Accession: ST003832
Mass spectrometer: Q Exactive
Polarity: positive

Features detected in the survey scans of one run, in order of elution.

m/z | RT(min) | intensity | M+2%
125.071 | 0.84 | 4.9e5 | -
182.190 | 1.00 | 9.0e4 | -
154.990 | 1.03 | 5.2e4 | -
122.096 | 1.26 | 3.9e5 | -
104.071 | 1.26 | 3.0e5 | -
909.544 | 1.41 | 1.7e5 | -
860.542 | 1.41 | 1.0e5 | -
902.574 | 1.44 | 4.8e5 | -
840.574 | 1.44 | 3.9e5 | -
762.527 | 1.44 | 2.7e5 | -
625.518 | 1.44 | 2.2e5 | -
577.519 | 1.44 | 2.1e5 | -
884.543 | 1.44 | 1.0e5 | -
339.289 | 1.44 | 9.4e4 | -
774.540 | 1.44 | 9.0e4 | -
654.331 | 1.46 | 4.8e5 | -
886.400 | 1.46 | 3.8e5 | -
788.543 | 1.46 | 3.8e5 | -
836.542 | 1.46 | 3.5e5 | -
87.622 | 1.46 | 2.7e5 | -
943.419 | 1.46 | 2.4e5 | -
814.559 | 1.46 | 2.3e5 | -
776.553 | 1.46 | 1.8e5 | -
702.211 | 1.46 | 1.8e5 | -
721.505 | 1.46 | 1.7e5 | -
927.425 | 1.46 | 1.7e5 | -
886.556 | 1.46 | 1.7e5 | -
605.550 | 1.46 | 1.6e5 | -
885.547 | 1.46 | 1.6e5 | -
695.357 | 1.46 | 1.2e5 | -
81.504 | 1.46 | 1.1e5 | -
87.839 | 1.46 | 8.9e4 | -
820.620 | 1.49 | 4.7e5 | -
680.479 | 1.49 | 4.0e5 | -
663.453 | 1.49 | 3.9e5 | -
742.536 | 1.49 | 3.3e5 | -
760.511 | 1.49 | 3.1e5 | -
351.577 | 1.49 | 3.0e5 | -
526.361 | 1.49 | 3.0e5 | -
190.050 | 1.49 | 2.9e5 | -
538.520 | 1.49 | 2.6e5 | -
167.034 | 1.49 | 2.3e5 | -
882.600 | 1.49 | 2.2e5 | -
743.576 | 1.49 | 2.1e5 | -
89.840 | 1.49 | 2.1e5 | -
722.509 | 1.49 | 2.0e5 | -
775.639 | 1.49 | 2.0e5 | -
786.524 | 1.49 | 1.7e5 | -
86.727 | 1.49 | 1.7e5 | -
84.618 | 1.49 | 1.6e5 | -
738.506 | 1.49 | 1.5e5 | -
86.950 | 1.49 | 1.5e5 | -
520.509 | 1.49 | 1.4e5 | -
85.170 | 1.49 | 1.4e5 | -
87.509 | 1.49 | 1.3e5 | -
84.283 | 1.49 | 1.3e5 | -
728.556 | 1.49 | 1.2e5 | -
92.844 | 1.49 | 9.1e4 | -
88.624 | 1.49 | 8.8e4 | -
864.576 | 1.49 | 8.6e4 | -
95.399 | 1.49 | 8.5e4 | -
90.177 | 1.51 | 4.9e5 | -
800.614 | 1.51 | 4.7e5 | 29
740.522 | 1.51 | 4.5e5 | -
279.159 | 1.51 | 4.0e5 | -
778.573 | 1.51 | 4.0e5 | -
822.634 | 1.51 | 3.9e5 | -
818.604 | 1.51 | 3.8e5 | -
85.398 | 1.51 | 3.2e5 | -
84.507 | 1.51 | 3.1e5 | -
700.571 | 1.51 | 3.0e5 | -
778.536 | 1.51 | 2.8e5 | -
88.288 | 1.51 | 2.7e5 | -
820.583 | 1.51 | 2.6e5 | -
824.650 | 1.51 | 2.6e5 | -
748.524 | 1.51 | 2.5e5 | -
738.542 | 1.51 | 2.5e5 | -
880.585 | 1.51 | 2.4e5 | -
85.394 | 1.51 | 2.3e5 | -
87.734 | 1.51 | 2.2e5 | -
89.618 | 1.51 | 2.2e5 | -
764.521 | 1.51 | 2.1e5 | -
92.508 | 1.51 | 1.8e5 | -
85.174 | 1.51 | 1.7e5 | -
554.175 | 1.51 | 1.7e5 | -
785.650 | 1.51 | 1.7e5 | -
78.503 | 1.51 | 1.6e5 | -
81.392 | 1.51 | 1.6e5 | -
88.512 | 1.51 | 1.6e5 | -
674.286 | 1.51 | 1.5e5 | -
371.101 | 1.51 | 1.4e5 | -
828.551 | 1.51 | 1.3e5 | -
886.628 | 1.51 | 1.3e5 | -
369.351 | 1.51 | 1.3e5 | -
83.616 | 1.51 | 1.2e5 | -
71.085 | 1.51 | 1.1e5 | -
92.284 | 1.51 | 1.1e5 | -
603.534 | 1.51 | 1.1e5 | -
80.502 | 1.51 | 1.0e5 | -
93.068 | 1.51 | 9.8e4 | -
599.390 | 1.51 | 9.7e4 | -
480.157 | 1.51 | 9.6e4 | -
95.175 | 1.51 | 9.6e4 | -
700.526 | 1.51 | 8.3e4 | -
71.084 | 1.51 | 8.2e4 | -
82.731 | 1.51 | 8.1e4 | -
86.839 | 1.51 | 7.7e4 | -
88.508 | 1.51 | 7.1e4 | -
692.557 | 1.54 | 4.8e5 | -
87.063 | 1.54 | 4.7e5 | -
81.505 | 1.54 | 4.5e5 | -
87.623 | 1.54 | 4.3e5 | -
84.396 | 1.54 | 3.9e5 | -
87.175 | 1.54 | 3.3e5 | -
716.522 | 1.54 | 3.3e5 | -
728.521 | 1.54 | 2.8e5 | -
884.613 | 1.54 | 2.7e5 | -
690.541 | 1.54 | 2.6e5 | -
764.557 | 1.54 | 2.3e5 | -
84.731 | 1.54 | 2.2e5 | -
760.525 | 1.54 | 2.1e5 | -
864.643 | 1.54 | 2.0e5 | -
263.684 | 1.54 | 2.0e5 | -
92.732 | 1.54 | 1.8e5 | -
82.951 | 1.54 | 1.8e5 | -
82.955 | 1.54 | 1.7e5 | -
79.840 | 1.54 | 1.5e5 | -
85.842 | 1.54 | 1.4e5 | -
81.618 | 1.54 | 1.4e5 | -
842.587 | 1.54 | 1.4e5 | -
763.531 | 1.54 | 1.4e5 | -
818.638 | 1.54 | 1.2e5 | -
89.729 | 1.54 | 1.2e5 | -
810.532 | 1.54 | 1.2e5 | -
846.598 | 1.54 | 1.1e5 | -
878.567 | 1.54 | 1.1e5 | -
85.505 | 1.54 | 1.0e5 | -
90.289 | 1.54 | 9.7e4 | -
81.617 | 1.54 | 9.6e4 | -
92.620 | 1.54 | 9.5e4 | -
78.279 | 1.54 | 9.5e4 | -
434.780 | 1.54 | 9.2e4 | -
88.064 | 1.54 | 9.2e4 | -
702.507 | 1.54 | 8.9e4 | -
848.611 | 1.54 | 8.1e4 | -
125.000 | 1.56 | 3.4e5 | -
731.605 | 1.56 | 3.0e5 | -
441.787 | 1.56 | 2.9e5 | -
300.198 | 1.56 | 2.5e5 | -
466.175 | 1.56 | 2.5e5 | -
679.509 | 1.56 | 2.1e5 | -
729.590 | 1.56 | 1.9e5 | -
406.785 | 1.56 | 1.7e5 | -
81.170 | 1.56 | 1.6e5 | -
818.568 | 1.56 | 1.5e5 | -
92.956 | 1.56 | 1.4e5 | -
752.521 | 1.56 | 1.2e5 | -
629.195 | 1.56 | 9.0e4 | -
725.557 | 1.56 | 9.0e4 | -
223.063 | 1.56 | 8.3e4 | -
739.511 | 1.56 | 8.1e4 | -
190.144 | 1.56 | 8.0e4 | -
83.062 | 1.56 | 7.5e4 | -
351.243 | 1.59 | 3.2e5 | -
811.667 | 1.59 | 2.8e5 | -
824.614 | 1.59 | 2.6e5 | -
712.526 | 1.59 | 2.3e5 | -
821.587 | 1.59 | 1.9e5 | -
84.060 | 1.59 | 8.8e4 | -
389.111 | 1.59 | 7.0e4 | -
776.580 | 1.61 | 4.7e5 | -
742.573 | 1.61 | 3.2e5 | -
781.592 | 1.61 | 3.1e5 | -
740.557 | 1.61 | 3.0e5 | -
312.326 | 1.61 | 1.7e5 | -
477.084 | 1.61 | 1.7e5 | -
885.617 | 1.61 | 1.6e5 | -
664.527 | 1.61 | 1.2e5 | -
799.567 | 1.61 | 1.2e5 | -
392.254 | 1.61 | 1.1e5 | -
463.130 | 1.61 | 1.1e5 | -
842.660 | 1.61 | 1.0e5 | -
82.727 | 1.61 | 9.9e4 | -
436.318 | 1.61 | 9.5e4 | -
678.505 | 1.64 | 4.5e5 | -
81.505 | 1.64 | 4.2e5 | -
689.557 | 1.64 | 3.2e5 | -
362.758 | 1.64 | 3.2e5 | -
791.622 | 1.64 | 3.0e5 | -
275.112 | 1.64 | 2.4e5 | -
721.556 | 1.64 | 2.4e5 | -
380.330 | 1.64 | 2.4e5 | -
78.285 | 1.64 | 2.0e5 | -
755.575 | 1.64 | 1.5e5 | -
692.521 | 1.64 | 1.4e5 | -
271.526 | 1.64 | 1.3e5 | -
714.542 | 1.64 | 9.9e4 | -
442.129 | 1.64 | 9.9e4 | -
690.507 | 1.64 | 9.2e4 | -
208.154 | 1.64 | 8.6e4 | -
86.066 | 1.64 | 8.2e4 | -
90.290 | 1.64 | 7.5e4 | -
77.950 | 1.64 | 7.2e4 | -
774.635 | 1.67 | 4.2e5 | -
691.545 | 1.67 | 2.0e5 | -
184.069 | 1.67 | 1.9e5 | -
717.526 | 1.67 | 1.9e5 | -
178.159 | 1.67 | 1.3e5 | -
709.547 | 1.67 | 1.1e5 | -
817.648 | 1.67 | 8.3e4 | -
684.495 | 1.67 | 8.1e4 | -
280.162 | 1.67 | 6.3e4 | -
693.560 | 1.69 | 2.3e5 | -
717.590 | 1.69 | 1.8e5 | -
101.060 | 1.69 | 1.8e5 | -
415.211 | 1.69 | 1.4e5 | -
460.203 | 1.69 | 1.3e5 | -
367.093 | 1.69 | 1.3e5 | -
74.096 | 1.69 | 1.2e5 | -
393.186 | 1.69 | 1.0e5 | -
732.485 | 1.69 | 9.5e4 | -
473.264 | 1.69 | 8.3e4 | -
438.378 | 1.69 | 8.1e4 | -
90.091 | 1.69 | 6.1e4 | -
572.334 | 1.72 | 2.4e5 | -
485.358 | 1.72 | 2.3e5 | -
530.288 | 1.72 | 2.0e5 | -
432.238 | 1.72 | 1.4e5 | -
463.364 | 1.72 | 1.3e5 | -
164.143 | 1.72 | 1.2e5 | -
159.065 | 1.72 | 1.1e5 | -
185.077 | 1.72 | 1.1e5 | -
239.128 | 1.72 | 1.1e5 | -
816.585 | 1.72 | 8.8e4 | -
87.397 | 1.74 | 2.0e5 | -
265.196 | 1.74 | 1.2e5 | -
242.175 | 1.74 | 1.0e5 | -
477.380 | 1.74 | 1.0e5 | -
727.542 | 1.74 | 8.4e4 | -
202.180 | 1.74 | 7.2e4 | -
544.340 | 1.77 | 1.9e5 | -
387.193 | 1.77 | 1.5e5 | -
358.367 | 1.77 | 1.1e5 | -
207.159 | 1.77 | 1.1e5 | -
482.324 | 1.77 | 8.5e4 | -
293.195 | 1.77 | 6.3e4 | -
90.066 | 1.79 | 4.7e5 | -
84.396 | 1.79 | 1.9e5 | -
217.107 | 1.79 | 1.8e5 | -
87.175 | 1.79 | 1.8e5 | -
523.359 | 1.79 | 1.6e5 | -
132.066 | 1.79 | 8.5e4 | -
526.361 | 1.79 | 8.2e4 | -
235.154 | 1.79 | 8.2e4 | -
546.355 | 1.82 | 8.1e4 | -
814.556 | 1.84 | 7.4e4 | -
508.376 | 1.84 | 6.8e4 | -
883.603 | 1.84 | 6.0e4 | -
629.544 | 1.84 | 4.9e4 | -
129.102 | 1.84 | 4.7e4 | -
522.355 | 1.87 | 4.0e5 | -
87.734 | 1.87 | 1.3e5 | -
84.731 | 1.87 | 1.1e5 | -
82.951 | 1.87 | 1.0e5 | -
603.535 | 1.89 | 8.7e4 | -
211.169 | 1.89 | 8.5e4 | -
605.550 | 1.89 | 8.2e4 | -
120.066 | 1.92 | 5.5e4 | -
177.074 | 1.94 | 8.3e4 | -
972.733 | 1.94 | 7.0e4 | -
209.154 | 1.94 | 5.6e4 | -
280.136 | 1.97 | 2.1e5 | -
648.628 | 1.97 | 7.8e4 | -
331.002 | 1.97 | 5.6e4 | -
787.664 | 1.99 | 1.5e5 | -
810.679 | 1.99 | 7.8e4 | -
813.682 | 2.02 | 5.0e5 | -
473.264 | 2.02 | 7.8e4 | -
438.378 | 2.02 | 6.3e4 | -
231.143 | 2.02 | 5.8e4 | -
224.128 | 2.02 | 5.6e4 | -
313.175 | 2.07 | 8.2e4 | -
193.159 | 2.07 | 6.8e4 | -
200.164 | 2.07 | 6.1e4 | -
393.259 | 2.07 | 5.8e4 | -
277.200 | 2.07 | 4.9e4 | -
296.131 | 2.09 | 2.6e5 | -
352.132 | 2.09 | 2.2e5 | -
163.075 | 2.09 | 1.8e5 | -
237.169 | 2.09 | 1.3e5 | -
815.693 | 2.09 | 1.2e5 | -
125.090 | 2.09 | 6.2e4 | -
230.211 | 2.09 | 6.0e4 | -
251.185 | 2.12 | 3.5e5 | -
229.199 | 2.12 | 1.3e5 | -
272.222 | 2.12 | 8.2e4 | -
269.099 | 2.12 | 7.3e4 | -
733.587 | 2.12 | 6.7e4 | -
84.396 | 2.14 | 1.0e5 | -
432.280 | 2.14 | 8.8e4 | -
91.054 | 2.14 | 8.6e4 | -
285.094 | 2.14 | 6.3e4 | -
193.134 | 2.14 | 5.7e4 | -
297.217 | 2.17 | 1.2e5 | -
269.186 | 2.17 | 1.1e5 | -
192.138 | 2.17 | 1.1e5 | -
155.107 | 2.17 | 7.8e4 | -
167.107 | 2.17 | 6.5e4 | -
311.232 | 2.17 | 5.9e4 | -
537.166 | 2.17 | 5.6e4 | -
180.175 | 2.17 | 4.8e4 | -
163.133 | 2.20 | 1.3e5 | -
198.185 | 2.20 | 1.1e5 | -
147.092 | 2.20 | 1.1e5 | -
231.124 | 2.20 | 1.0e5 | -
247.088 | 2.20 | 9.6e4 | -
214.180 | 2.20 | 8.6e4 | -
394.162 | 2.20 | 6.2e4 | -
343.295 | 2.22 | 2.2e5 | -
227.183 | 2.25 | 1.9e5 | -
499.145 | 2.25 | 1.3e5 | -
148.061 | 2.25 | 1.1e5 | -
309.126 | 2.25 | 8.8e4 | -
388.254 | 2.25 | 8.4e4 | -
239.212 | 2.25 | 7.6e4 | -
240.143 | 2.25 | 6.8e4 | -
123.100 | 2.25 | 6.8e4 | -
126.074 | 2.25 | 5.5e4 | -
128.071 | 2.25 | 4.6e4 | -
315.264 | 2.25 | 4.4e4 | -
500.142 | 2.27 | 4.5e5 | -
357.087 | 2.27 | 1.9e5 | -
225.196 | 2.27 | 1.3e5 | -
230.175 | 2.27 | 1.0e5 | -
158.139 | 2.27 | 9.4e4 | -
257.113 | 2.27 | 6.6e4 | -
300.289 | 2.27 | 6.4e4 | -
223.154 | 2.27 | 6.0e4 | -
517.168 | 2.30 | 8.1e4 | -
239.175 | 2.30 | 6.6e4 | -
205.086 | 2.30 | 4.2e4 | -
193.144 | 2.32 | 1.4e5 | -
180.102 | 2.32 | 1.3e5 | -
465.152 | 2.35 | 4.1e5 | -
254.087 | 2.35 | 4.0e5 | -
238.092 | 2.35 | 3.6e5 | -
393.159 | 2.35 | 2.9e5 | -
183.076 | 2.35 | 2.7e5 | -
600.241 | 2.35 | 2.3e5 | -
221.066 | 2.35 | 2.0e5 | -
221.170 | 2.35 | 1.9e5 | -
302.196 | 2.35 | 1.8e5 | -
539.201 | 2.35 | 1.6e5 | -
302.243 | 2.35 | 1.3e5 | -
481.147 | 2.35 | 1.3e5 | -
219.050 | 2.35 | 1.3e5 | -
464.155 | 2.35 | 1.1e5 | -
522.210 | 2.35 | 1.0e5 | -
237.160 | 2.35 | 1.0e5 | -
583.226 | 2.35 | 9.5e4 | -
599.221 | 2.35 | 8.9e4 | -
456.151 | 2.35 | 8.6e4 | -
240.152 | 2.35 | 7.6e4 | -
227.066 | 2.35 | 7.3e4 | -
183.102 | 2.35 | 7.1e4 | -
213.051 | 2.35 | 7.1e4 | -
284.294 | 2.35 | 7.0e4 | -
142.123 | 2.35 | 6.3e4 | -
219.113 | 2.35 | 6.3e4 | -
283.175 | 2.35 | 6.0e4 | -
383.217 | 2.35 | 5.8e4 | -
445.076 | 2.37 | 4.9e5 | -
457.147 | 2.37 | 2.9e5 | -
244.081 | 2.37 | 2.9e5 | -
212.164 | 2.37 | 1.8e5 | -
256.175 | 2.37 | 1.8e5 | -
484.146 | 2.37 | 1.7e5 | -
510.162 | 2.37 | 1.3e5 | -
505.097 | 2.37 | 1.2e5 | -
276.071 | 2.37 | 1.0e5 | -
461.050 | 2.37 | 1.0e5 | -
467.058 | 2.37 | 1.0e5 | -
344.227 | 2.37 | 8.4e4 | -
241.191 | 2.37 | 7.8e4 | -
501.145 | 2.37 | 7.1e4 | -
228.232 | 2.37 | 6.7e4 | -
462.103 | 2.37 | 6.0e4 | -
467.037 | 2.37 | 5.4e4 | -
216.159 | 2.37 | 4.6e4 | -
218.066 | 2.40 | 2.8e5 | -
400.243 | 2.40 | 1.5e5 | -
445.055 | 2.40 | 9.2e4 | -
267.170 | 2.40 | 7.4e4 | -
125.090 | 2.40 | 6.3e4 | -
236.076 | 2.40 | 5.8e4 | -
296.233 | 2.40 | 5.0e4 | -
528.180 | 2.40 | 4.6e4 | -
483.031 | 2.40 | 4.4e4 | -
543.184 | 2.42 | 1.9e5 | -
197.045 | 2.42 | 1.2e5 | -
